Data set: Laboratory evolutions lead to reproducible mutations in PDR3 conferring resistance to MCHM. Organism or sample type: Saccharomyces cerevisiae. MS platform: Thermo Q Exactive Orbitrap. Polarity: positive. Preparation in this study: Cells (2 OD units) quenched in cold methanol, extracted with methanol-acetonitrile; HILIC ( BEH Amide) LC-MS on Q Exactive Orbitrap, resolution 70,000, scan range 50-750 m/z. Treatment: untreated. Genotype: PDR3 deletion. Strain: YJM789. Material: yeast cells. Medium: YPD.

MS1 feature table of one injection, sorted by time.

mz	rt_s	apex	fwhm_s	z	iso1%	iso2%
242.983	161	1.8e5	6	-	-	-
188.116	162	2.2e6	7	2	16	-
363.711	162	1.4e6	5	2	43	-
222.614	162	1.4e6	4	-	-	-
164.111	162	1.3e6	4	1	14	-
324.172	162	1.2e6	3	-	-	-
347.229	162	1.1e6	6	-	-	-
146.081	162	1.1e6	14	-	-	-
192.598	162	1.0e6	4	-	-	-
237.619	162	1.0e6	5	-	-	-
584.341	162	8.1e5	3	-	-	-
644.337	162	7.3e5	3	-	-	-
236.150	162	7.1e5	9	-	-	-
181.108	162	6.2e5	8	-	-	-
655.378	162	6.2e5	2	-	-	-
252.637	162	5.9e5	5	-	-	-
188.121	162	5.4e5	10	-	-	-
238.148	162	4.6e5	8	-	-	-
375.224	162	4.5e5	9	-	-	-
194.619	162	3.7e5	8	-	-	-
177.103	162	3.5e5	3	-	-	-
229.635	162	2.9e5	3	-	-	-
220.616	162	2.8e5	6	-	-	-
384.188	162	2.3e5	5	-	-	-
100.076	162	2.2e5	5	-	-	-
86.061	162	2.2e5	14	-	-	-
471.293	162	2.1e5	6	-	-	-
251.156	162	2.0e5	3	-	-	-
279.666	163	1.2e6	4	-	-	-
432.246	163	1.1e6	3	-	-	-
554.305	163	1.1e6	3	1	24	-
134.574	163	1.1e6	4	-	-	-
232.603	163	9.3e5	3	-	-	-
602.292	163	9.2e5	3	-	-	-
194.632	163	8.1e5	6	-	-	-
114.563	163	7.2e5	4	-	-	-
198.088	163	6.0e5	4	-	-	-
280.638	163	5.4e5	3	-	-	-
143.118	163	3.8e5	6	-	-	-
406.225	163	3.5e5	4	-	-	-
83.072	163	2.6e5	45	-	-	-
259.645	163	2.6e5	6	-	-	-
246.134	163	2.3e5	10	-	-	-
234.947	163	1.6e5	6	-	-	-
313.175	164	2.2e6	4	2	25	-
324.154	164	1.5e6	3	-	-	-
342.178	164	1.1e6	4	-	-	-
308.669	164	7.9e5	3	-	-	-
419.213	164	7.6e5	2	-	-	-
350.685	164	7.3e5	3	-	-	-
313.631	164	6.7e5	3	-	-	-
338.176	164	5.0e5	6	-	-	-
245.648	164	4.1e5	6	-	-	-
195.111	164	3.7e5	6	-	-	-
171.593	164	2.8e5	3	-	-	-
294.672	164	2.1e5	5	-	-	-
187.624	164	2.3e6	7	2	20	-
333.214	164	2.3e6	4	-	-	-
446.736	164	1.8e6	4	2	50	-
263.653	164	1.3e6	4	-	-	-
597.336	164	1.2e6	4	-	-	-
238.640	164	6.5e5	9	-	-	-
223.142	164	6.1e5	5	-	-	-
220.113	164	5.9e5	3	-	-	-
216.135	164	4.8e5	7	-	-	-
158.105	164	4.3e5	4	-	-	-
398.720	164	4.3e5	3	-	-	-
259.140	164	3.2e5	9	-	-	-
259.153	164	3.2e5	10	-	-	-
276.192	164	2.5e5	7	-	-	-
151.097	165	2.1e6	6	2	12	-
129.066	165	1.3e6	5	-	-	-
128.068	165	1.3e6	3	-	-	-
400.231	165	1.3e6	4	-	-	-
202.629	165	1.0e6	6	-	-	-
322.181	165	9.1e5	3	-	-	-
229.130	165	8.7e5	4	-	-	-
193.624	165	7.9e5	5	-	-	-
214.096	165	6.7e5	4	-	-	-
235.081	165	6.1e5	4	-	-	-
120.061	165	6.1e5	2	-	-	-
690.344	165	5.3e5	3	-	-	-
107.552	165	4.8e5	3	-	-	-
196.095	165	4.5e5	6	-	-	-
260.142	165	3.5e5	6	-	-	-
202.624	165	3.2e5	5	-	-	-
218.985	165	2.1e5	17	-	-	-
97.040	165	2.1e5	61	-	-	-
270.120	166	2.2e6	3	-	-	-
321.185	166	2.1e6	3	-	-	-
123.582	166	1.8e6	5	-	-	-
301.187	166	1.5e6	5	-	-	-
308.177	166	1.3e6	4	-	-	-
193.611	166	1.2e6	4	-	-	-
221.625	166	1.0e6	3	-	-	-
288.653	166	7.2e5	4	-	-	-
257.143	166	6.6e5	5	-	-	-
229.143	166	5.9e5	7	-	-	-
634.321	166	5.2e5	3	-	-	-
267.150	166	4.7e5	6	-	-	-
245.138	166	4.5e5	12	-	-	-
440.238	166	4.4e5	4	-	-	-
231.140	166	3.8e5	9	-	-	-
195.088	166	3.8e5	4	-	-	-
224.642	166	3.6e5	6	-	-	-
195.621	167	1.9e6	4	-	-	-
414.222	167	9.6e5	3	-	-	-
400.219	167	7.1e5	3	-	-	-
272.658	167	6.8e5	3	-	-	-
252.145	167	6.7e5	7	-	-	-
139.098	167	6.4e5	3	-	-	-
215.127	167	5.4e5	7	-	-	-
300.671	167	4.4e5	4	-	-	-
287.664	167	4.2e5	5	-	-	-
381.693	167	3.9e5	4	-	-	-
399.219	167	2.6e5	5	-	-	-
130.092	168	2.2e6	4	-	-	-
456.233	168	1.9e6	4	2	50	-
532.778	168	1.7e6	5	2	62	-
200.076	168	1.7e6	4	-	-	-
122.058	168	1.6e6	4	-	-	-
231.632	168	9.9e5	6	-	-	-
570.300	168	9.2e5	3	-	-	-
399.145	168	7.9e5	5	-	-	-
298.097	168	7.4e5	4	-	-	-
414.235	168	6.9e5	3	-	-	-
682.364	168	6.6e5	5	-	-	-
206.619	168	5.1e5	4	-	-	-
110.081	168	4.8e5	3	-	-	-
360.224	168	3.0e5	6	-	-	-
290.146	168	2.0e6	9	1	13	-
432.221	168	1.9e6	3	-	-	-
150.090	168	1.2e6	4	-	-	-
131.574	168	1.1e6	6	-	-	-
173.608	168	9.4e5	4	-	-	-
180.616	168	8.9e5	8	-	-	-
309.166	168	8.6e5	5	-	-	-
437.207	168	7.9e5	6	-	-	-
544.273	168	7.0e5	4	-	-	-
139.083	168	6.4e5	4	-	-	-
564.281	168	6.2e5	3	-	-	-
428.201	168	6.1e5	4	-	-	-
164.093	168	5.7e5	4	-	-	-
355.696	168	4.5e5	3	-	-	-
279.648	168	3.9e5	3	-	-	-
358.683	168	3.9e5	3	-	-	-
179.608	168	3.6e5	7	-	-	-
448.236	168	3.4e5	4	-	-	-
135.564	168	3.3e5	3	-	-	-
171.077	168	2.6e5	4	-	-	-
113.518	168	2.5e5	21	-	-	-
224.624	168	2.3e5	6	-	-	-
430.212	169	2.0e6	4	2	41	-
275.172	169	1.9e6	7	-	-	-
262.140	169	1.8e6	6	-	-	-
159.095	169	1.8e6	6	-	-	-
129.576	169	1.7e6	4	-	-	-
117.076	169	1.4e6	4	-	-	-
129.582	169	1.1e6	4	-	-	-
112.087	169	1.1e6	6	-	-	-
528.771	169	1.1e6	4	2	37	-
146.081	169	9.0e5	10	-	-	-
157.109	169	7.8e5	4	-	-	-
411.217	169	6.7e5	5	2	46	-
174.100	169	6.5e5	4	-	-	-
152.087	169	5.7e5	5	-	-	-
237.632	169	5.4e5	5	-	-	-
244.130	169	5.0e5	6	-	-	-
307.169	169	3.3e5	4	-	-	-
201.621	169	2.1e5	4	-	-	-
398.209	170	2.2e6	4	2	43	-
70.066	170	2.1e6	6	-	-	-
93.572	170	1.8e6	4	-	-	-
115.579	170	1.7e6	4	-	-	-
404.214	170	1.7e6	4	-	-	-
145.097	170	1.6e6	4	-	-	-
143.106	170	1.4e6	4	-	-	-
480.226	170	1.4e6	4	2	48	-
233.138	170	1.3e6	4	-	-	-
172.090	170	1.3e6	5	-	-	-
114.085	170	1.2e6	4	-	-	-
332.562	170	1.2e6	11	2	21	-
457.733	170	8.9e5	3	-	-	-
267.120	170	8.5e5	6	-	-	-
237.619	170	8.4e5	3	-	-	-
336.669	170	8.1e5	4	-	-	-
103.073	170	7.9e5	4	-	-	-
224.132	170	7.4e5	4	-	-	-
125.086	170	7.4e5	3	-	-	-
201.609	170	6.3e5	3	-	-	-
181.594	170	5.7e5	4	-	-	-
180.603	170	5.6e5	9	-	-	-
107.569	170	5.6e5	5	-	-	-
550.764	170	4.8e5	3	-	-	-
301.661	170	4.7e5	3	-	-	-
159.077	170	4.5e5	5	-	-	-
245.125	170	4.3e5	4	-	-	-
563.773	170	4.2e5	3	-	-	-
160.103	170	3.5e5	4	-	-	-
475.247	170	3.4e5	3	-	-	-
